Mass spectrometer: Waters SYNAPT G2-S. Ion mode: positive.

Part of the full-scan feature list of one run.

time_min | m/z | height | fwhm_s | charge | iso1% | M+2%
4.51 | 313.027 | 5.2e2 | 14 | - | - | -
4.51 | 101.004 | 4.6e2 | 12 | - | - | -
4.51 | 161.046 | 4.2e2 | 6 | - | - | -
4.52 | 455.103 | 4.2e2 | 18 | - | - | -
4.54 | 1171.276 | 5.8e2 | 6 | - | - | -
4.58 | 1096.283 | 5.7e2 | 6 | - | - | -
4.58 | 463.087 | 4.3e2 | 7 | - | - | -
4.61 | 214.248 | 4.2e2 | 4 | - | - | -
4.61 | 253.023 | 4.0e2 | 7 | - | - | -
4.61 | 909.205 | 6.5e2 | 3 | - | - | -
4.62 | 237.058 | 4.9e2 | 4 | - | - | -
4.65 | 515.512 | 4.6e2 | 9 | - | - | -
4.65 | 984.225 | 4.4e2 | 19 | - | - | -
4.66 | 761.176 | 6.8e2 | 3 | - | - | -
4.66 | 1169.283 | 6.1e2 | 5 | 1 | 76 | -
4.67 | 688.167 | 5.7e2 | 10 | - | - | -
4.67 | 1024.255 | 6.1e2 | 4 | - | - | -
4.68 | 1057.245 | 7.5e2 | 3 | - | - | -
4.68 | 169.140 | 5.0e2 | 4 | - | - | -
4.68 | 486.485 | 7.2e2 | 2 | - | - | -
4.68 | 250.070 | 5.7e2 | 4 | - | - | -
4.68 | 874.233 | 5.7e2 | 3 | - | - | -
4.68 | 1098.274 | 5.1e2 | 3 | - | - | -
4.69 | 947.249 | 7.5e2 | 4 | - | - | -
4.71 | 262.052 | 4.1e2 | 2 | - | - | -
4.72 | 908.228 | 6.6e2 | 3 | - | - | -
4.72 | 1057.257 | 4.3e2 | 1 | - | - | -
4.72 | 948.251 | 5.4e2 | 3 | - | - | -
4.72 | 1024.245 | 5.0e2 | 3 | - | - | -
4.73 | 515.514 | 7.9e2 | 1 | - | - | -
4.73 | 1097.267 | 7.8e2 | 2 | - | - | -
4.73 | 1024.259 | 6.1e2 | 5 | - | - | -
4.73 | 836.198 | 5.1e2 | 5 | 1 | 48 | -
4.73 | 297.138 | 4.9e2 | 4 | - | - | -
4.73 | 429.104 | 4.8e2 | 2 | - | - | -
4.73 | 1095.256 | 4.2e2 | 5 | - | - | -
4.73 | 324.183 | 4.1e2 | 4 | - | - | -
4.73 | 1095.270 | 6.2e2 | 14 | - | - | -
4.73 | 1131.250 | 4.6e2 | 3 | - | - | -
4.73 | 1055.233 | 5.6e2 | 5 | - | - | -
